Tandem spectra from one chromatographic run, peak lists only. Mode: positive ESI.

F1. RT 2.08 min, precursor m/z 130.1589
VERY STRONG [above 70% of base peak] at m/z 130.1576.
MEDIUM [10-30%] at m/z 97.0296 / 126.0003 / 127.0092.
WEAK [below 10%] at m/z 112.9548 / 120.0467.

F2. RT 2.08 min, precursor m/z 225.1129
VERY STRONG [above 70% of base peak] at m/z 100.1106 / 104.0524 / 182.9561 / 203.0337 / 213.9252.
STRONG [30-70%] at m/z 100.9295 / 106.8483 / 116.9701 / 141.9561 / 161.9764 / 198.0066 / 198.1829 / 201.9695 / 202.9968 / 214.9737 / 222.7886.
MEDIUM [10-30%] at m/z 199.0827.
WEAK [below 10%] at m/z 151.1256.

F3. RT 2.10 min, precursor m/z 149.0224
VERY STRONG [above 70% of base peak] at m/z 149.0230.
STRONG [30-70%] at m/z 101.9350 / 128.0184 / 130.0077.
MEDIUM [10-30%] at m/z 132.0016.

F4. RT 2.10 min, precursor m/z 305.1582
VERY STRONG [above 70% of base peak] at m/z 305.1585.
STRONG [30-70%] at m/z 144.1015 / 159.1261 / 166.0362 / 173.0566 / 202.9457 / 218.0581 / 229.0391 / 247.0891 / 286.1268 / 288.1759.
MEDIUM [10-30%] at m/z 116.0941 / 162.9294 / 182.1311 / 187.1550 / 188.8212 / 205.1019 / 227.8877 / 228.1700 / 244.2306 / 261.0911 / 272.1681 / 281.9102 / 301.1555 / 303.1918.
WEAK [below 10%] at m/z 239.0920 / 300.2484.

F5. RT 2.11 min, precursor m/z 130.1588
VERY STRONG [above 70% of base peak] at m/z 130.1602.
MEDIUM [10-30%] at m/z 118.0458 / 127.0157.
WEAK [below 10%] at m/z 113.0668 / 113.9631 / 113.9970 / 118.0069.

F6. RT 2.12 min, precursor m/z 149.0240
VERY STRONG [above 70% of base peak] at m/z 149.0261.
STRONG [30-70%] at m/z 128.0129 / 128.0422 / 132.0034.
MEDIUM [10-30%] at m/z 127.0090 / 130.0076.

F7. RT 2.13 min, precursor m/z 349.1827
VERY STRONG [above 70% of base peak] at m/z 349.1818.
MEDIUM [10-30%] at m/z 119.0811 / 148.0775 / 158.0941 / 185.0749 / 185.0908 / 202.0287 / 202.9400 / 209.0457 / 215.0669 / 218.0229 / 234.0143 / 236.1152 / 242.9796 / 251.0944 / 259.0864 / 273.9066 / 280.0133 / 291.0732 / 299.0297 / 307.0724 / 311.1953 / 312.0519 / 316.6927 / 330.2201 / 331.1568 / 331.9209 / 339.1159.

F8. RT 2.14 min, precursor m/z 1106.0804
VERY STRONG [above 70% of base peak] at m/z 183.1018 / 185.0792.
STRONG [30-70%] at m/z 564.7656 / 722.0046 / 933.4108 / 1005.9404 / 1058.2021.
MEDIUM [10-30%] at m/z 186.0803 / 265.0913 / 423.1517 / 436.8312 / 461.8805 / 501.1598 / 586.5099 / 633.9317 / 642.9724 / 678.8475 / 695.3999 / 731.1022 / 818.3740 / 884.4444 / 933.0219 / 935.5569 / 943.0056 / 943.9891 / 945.7071 / 1010.9680 / 1012.0243.

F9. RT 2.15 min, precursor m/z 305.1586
VERY STRONG [above 70% of base peak] at m/z 305.1567.
MEDIUM [10-30%] at m/z 85.0649 / 113.0541 / 129.1044 / 139.0774 / 151.0522 / 183.1525 / 195.1038 / 199.0349 / 221.0848 / 234.0690 / 249.1662 / 261.1586 / 265.0363 / 279.1453 / 285.3535 / 291.1649.
WEAK [below 10%] at m/z 115.0571 / 115.0720 / 131.0780 / 151.8550 / 167.1092 / 237.8788 / 262.1237 / 268.8870 / 274.9411 / 297.2302 / 303.0568.

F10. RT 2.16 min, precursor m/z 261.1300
VERY STRONG [above 70% of base peak] at m/z 261.1273.
STRONG [30-70%] at m/z 115.0832 / 119.9096 / 121.0776 / 130.0215 / 146.0565 / 149.0304 / 155.0656 / 159.0987 / 161.0652 / 170.0626 / 188.0671 / 188.0871 / 196.9196 / 198.9539 / 215.0847 / 215.1314 / 227.0272 / 228.9883 / 244.1160 / 248.1568.
MEDIUM [10-30%] at m/z 202.0489 / 229.0365 / 233.0663 / 234.2277 / 237.1160 / 254.7894 / 256.1118.

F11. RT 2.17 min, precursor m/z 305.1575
VERY STRONG [above 70% of base peak] at m/z 305.1560.
MEDIUM [10-30%] at m/z 113.0606 / 137.0572 / 159.1088 / 184.0907 / 187.0873 / 195.1180 / 209.0985 / 213.0797 / 277.0662 / 287.1122 / 287.1812 / 295.9120.
WEAK [below 10%] at m/z 85.8777 / 145.0463 / 177.1017 / 191.0280 / 199.1362 / 269.8504 / 270.1086 / 270.2590 / 276.0508 / 281.9341 / 288.0987 / 288.1393 / 303.0746 / 303.1023.

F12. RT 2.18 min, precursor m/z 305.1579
VERY STRONG [above 70% of base peak] at m/z 305.1557.
MEDIUM [10-30%] at m/z 264.9946 / 290.0567.
WEAK [below 10%] at m/z 76.0744 / 91.0496 / 137.0305 / 137.0608 / 142.9747 / 155.0978 / 158.0844 / 191.0939 / 195.0872 / 203.0339 / 209.0001 / 230.0550 / 259.0612 / 260.7671 / 264.0598 / 265.1436 / 267.1780 / 268.0681 / 278.7472 / 281.2065 / 281.9575 / 284.1860 / 286.0600 / 294.6919 / 299.1712.

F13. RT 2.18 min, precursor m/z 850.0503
VERY STRONG [above 70% of base peak] at m/z 807.9910.
STRONG [30-70%] at m/z 339.9594 / 396.9374 / 566.9146 / 808.9991 / 850.0482.
MEDIUM [10-30%] at m/z 163.1227 / 227.9452 / 399.0602 / 427.0399 / 503.9296 / 523.9798 / 543.9479 / 545.1082 / 552.0070 / 557.1920 / 558.1830 / 563.9634 / 570.0016 / 577.5144 / 608.7228 / 614.8000 / 622.6909 / 673.1243 / 676.0015 / 700.4926 / 711.1343 / 848.4261.

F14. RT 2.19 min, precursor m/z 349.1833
VERY STRONG [above 70% of base peak] at m/z 349.1823.
MEDIUM [10-30%] at m/z 99.0542 / 121.1017 / 155.0706 / 167.0992 / 170.0533 / 185.0932 / 193.0842 / 196.0721 / 203.0509 / 205.0994 / 226.0962 / 236.1248 / 247.0927 / 261.0755 / 267.1293 / 291.0670 / 291.1145 / 317.7134 / 333.1183 / 342.2626 / 347.2198.
WEAK [below 10%] at m/z 347.0811.

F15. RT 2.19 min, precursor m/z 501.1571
VERY STRONG [above 70% of base peak] at m/z 501.1512.
STRONG [30-70%] at m/z 159.1088 / 227.1681 / 268.1249 / 350.8671 / 352.2059 / 395.1642 / 433.3058 / 448.9237 / 450.1298 / 456.8810 / 459.1540 / 494.7034 / 498.7327.
MEDIUM [10-30%] at m/z 148.1262 / 156.0852 / 249.2577 / 271.1098 / 427.1056 / 445.1307 / 462.0565 / 467.0592 / 481.2334 / 499.3281.

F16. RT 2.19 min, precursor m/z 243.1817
VERY STRONG [above 70% of base peak] at m/z 243.1832.
MEDIUM [10-30%] at m/z 85.0357 / 86.0963 / 102.0940 / 107.0809 / 123.1171 / 129.0504 / 144.0970 / 170.9987 / 180.0705 / 187.0901 / 205.0482 / 207.0781 / 209.1008 / 212.1285 / 219.1966 / 222.9314 / 225.0445 / 225.0895 / 233.1423.
WEAK [below 10%] at m/z 202.1083.

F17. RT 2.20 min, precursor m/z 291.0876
VERY STRONG [above 70% of base peak] at m/z 139.0389.
STRONG [30-70%] at m/z 111.0416 / 113.0628 / 123.0466 / 129.1024 / 145.0559 / 145.1182 / 148.0439 / 160.1315 / 161.0641 / 165.0530 / 165.0833 / 167.0298 / 170.0170 / 179.0444 / 189.0575 / 197.0145 / 201.0352 / 201.0747 / 208.0695 / 229.0877 / 231.0677 / 242.9769 / 252.9704 / 280.7698 / 281.0265 / 289.2308 / 291.0858.

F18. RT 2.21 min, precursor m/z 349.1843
VERY STRONG [above 70% of base peak] at m/z 349.1809.
MEDIUM [10-30%] at m/z 145.0989 / 150.0250 / 157.1304 / 185.0826 / 185.1174 / 190.0642 / 198.1102 / 209.0776 / 221.0820 / 229.1146 / 239.0923 / 261.0624 / 270.1672 / 284.9676 / 285.1556 / 290.2055 / 291.0871 / 302.9809 / 303.9163 / 306.7522 / 307.2610 / 314.8552 / 327.1447 / 341.0381 / 347.0364 / 347.1282 / 347.2328.

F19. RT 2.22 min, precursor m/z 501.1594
VERY STRONG [above 70% of base peak] at m/z 501.1608.
STRONG [30-70%] at m/z 296.0521.
MEDIUM [10-30%] at m/z 139.0846 / 165.0563 / 168.0388 / 206.0517 / 213.1231 / 224.1147 / 225.1117 / 249.0095 / 283.1508 / 288.0175 / 299.7044 / 318.0677 / 402.2167 / 407.0696 / 411.1447 / 414.3044 / 433.1647 / 441.3159 / 447.1258 / 450.9484 / 456.5576 / 491.2278 / 491.3115 / 498.2172 / 498.9544 / 499.2521.

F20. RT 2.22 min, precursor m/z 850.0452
VERY STRONG [above 70% of base peak] at m/z 807.9969.
STRONG [30-70%] at m/z 248.9028 / 277.9506 / 291.0939 / 343.0907 / 357.9508 / 359.9380 / 359.9668 / 362.9616 / 431.9444 / 451.9415 / 478.1142 / 543.9521 / 560.0872 / 563.9649 / 564.9600 / 656.6465 / 675.9545 / 808.9881 / 810.0098 / 850.0527.
MEDIUM [10-30%] at m/z 168.0723 / 319.9347 / 419.0300 / 544.9684 / 635.9466 / 677.0007 / 736.1937.

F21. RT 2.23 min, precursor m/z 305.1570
VERY STRONG [above 70% of base peak] at m/z 305.1576.
WEAK [below 10%] at m/z 84.0791 / 114.0928 / 128.0829 / 137.0611 / 138.0638 / 151.0426 / 170.9700 / 187.1091 / 188.0731 / 190.7751 / 191.7984 / 192.9901 / 195.1013 / 201.1170 / 217.0434 / 217.0991 / 228.1013 / 231.0999 / 241.9548 / 245.9029 / 254.1548 / 263.9039 / 268.0694 / 268.1574 / 276.1697 / 301.0800 / 301.7498.

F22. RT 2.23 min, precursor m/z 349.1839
VERY STRONG [above 70% of base peak] at m/z 349.1814.
MEDIUM [10-30%] at m/z 84.0372 / 101.0575 / 129.0730 / 132.0957 / 153.0930 / 158.9933 / 159.0335 / 185.0819 / 201.0239 / 221.0969 / 231.9351 / 237.0149 / 279.0195 / 301.7706 / 304.1280 / 330.1844 / 346.1331 / 346.9995 / 347.1440.
WEAK [below 10%] at m/z 136.0405 / 166.0493 / 166.1108 / 173.1327 / 179.1003 / 240.0036 / 310.0495 / 347.2181.

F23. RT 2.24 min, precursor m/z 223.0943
VERY STRONG [above 70% of base peak] at m/z 223.0946.
STRONG [30-70%] at m/z 202.0403 / 204.0610.
MEDIUM [10-30%] at m/z 97.0278 / 121.0667 / 134.9431 / 153.0315 / 153.0561 / 155.0755 / 159.9830 / 182.9859 / 183.0666 / 203.0679 / 207.0952 / 207.1410 / 216.9643.
WEAK [below 10%] at m/z 163.0338.

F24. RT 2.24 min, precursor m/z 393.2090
VERY STRONG [above 70% of base peak] at m/z 393.2076.
STRONG [30-70%] at m/z 200.1422 / 297.9923 / 305.0722 / 331.1331.
MEDIUM [10-30%] at m/z 149.0231 / 176.1131 / 182.0777 / 198.0067 / 216.0308 / 216.1214 / 233.0813 / 235.0776 / 235.1539 / 267.1617 / 279.0494 / 281.1364 / 292.0721 / 335.0995 / 335.1469 / 335.1741 / 343.2161 / 358.8961 / 369.1108 / 375.1806 / 386.2128 / 390.7405 / 391.1652.

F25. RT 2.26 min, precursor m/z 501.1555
VERY STRONG [above 70% of base peak] at m/z 501.1591.
STRONG [30-70%] at m/z 415.1798 / 498.2134 / 498.7487.
MEDIUM [10-30%] at m/z 112.0858 / 138.9909 / 173.1302 / 223.0919 / 257.1410 / 284.1325 / 298.0612 / 311.1714 / 313.1251 / 315.1203 / 317.1005 / 343.1242 / 363.0302 / 369.1226 / 369.6921 / 377.1057 / 385.1195 / 387.1684 / 414.2118 / 420.9625 / 444.9631 / 471.1042 / 480.6622 / 499.2111.

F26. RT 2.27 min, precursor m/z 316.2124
VERY STRONG [above 70% of base peak] at m/z 316.2122.
MEDIUM [10-30%] at m/z 102.0920.
WEAK [below 10%] at m/z 103.1013 / 123.1182 / 129.1182 / 130.0918 / 133.0507 / 149.0191 / 159.0686 / 170.0429 / 184.0637 / 185.0940 / 197.0837 / 201.1240 / 209.0087 / 216.1244 / 217.1167 / 227.1861 / 230.2239 / 234.0755 / 236.1309 / 248.1129 / 255.1242 / 260.3079 / 285.1088 / 296.1858 / 306.1744 / 310.0810.

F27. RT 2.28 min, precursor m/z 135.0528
VERY STRONG [above 70% of base peak] at m/z 135.0529.
MEDIUM [10-30%] at m/z 107.0500.

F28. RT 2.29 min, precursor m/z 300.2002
VERY STRONG [above 70% of base peak] at m/z 283.1813 / 300.2002.
STRONG [30-70%] at m/z 85.1017 / 86.0990 / 115.0743 / 133.0438 / 135.1168 / 141.0170 / 157.1382 / 158.9959 / 185.0859 / 191.0774 / 213.0942 / 225.1283 / 229.1207 / 239.1258 / 240.1238 / 250.1754 / 254.1389 / 264.0597 / 268.0720 / 276.0111 / 276.1697 / 277.0231 / 277.0784 / 278.2061 / 283.2078 / 285.1323.

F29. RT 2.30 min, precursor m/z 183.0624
VERY STRONG [above 70% of base peak] at m/z 183.0638.
MEDIUM [10-30%] at m/z 102.0235 / 114.9549 / 125.0956 / 136.0544 / 137.0561 / 137.9821 / 140.1822 / 141.9587 / 149.0547 / 150.0690 / 153.0592 / 155.1003 / 157.0807 / 159.9652 / 161.0691 / 165.0794.
WEAK [below 10%] at m/z 146.9328 / 159.9906 / 167.0940.

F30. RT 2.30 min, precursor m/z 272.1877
VERY STRONG [above 70% of base peak] at m/z 272.1859.
STRONG [30-70%] at m/z 88.0384 / 107.0479 / 132.0775 / 140.1445 / 159.0887 / 173.1275 / 183.0559 / 198.9931 / 212.0947 / 214.1174 / 231.0788 / 249.0491 / 263.1394 / 267.1682.
MEDIUM [10-30%] at m/z 160.0836 / 185.0823 / 217.0317 / 221.1354 / 245.0584 / 252.9735 / 255.1419.
WEAK [below 10%] at m/z 243.1040.

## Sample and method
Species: Homo sapiens
Acquired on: maXis
Clinical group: healthy
Material: hand skin swab
Method: C18 reverse phase, ESI positive, maXis
Extract: ethanol-water (1:1)
Title: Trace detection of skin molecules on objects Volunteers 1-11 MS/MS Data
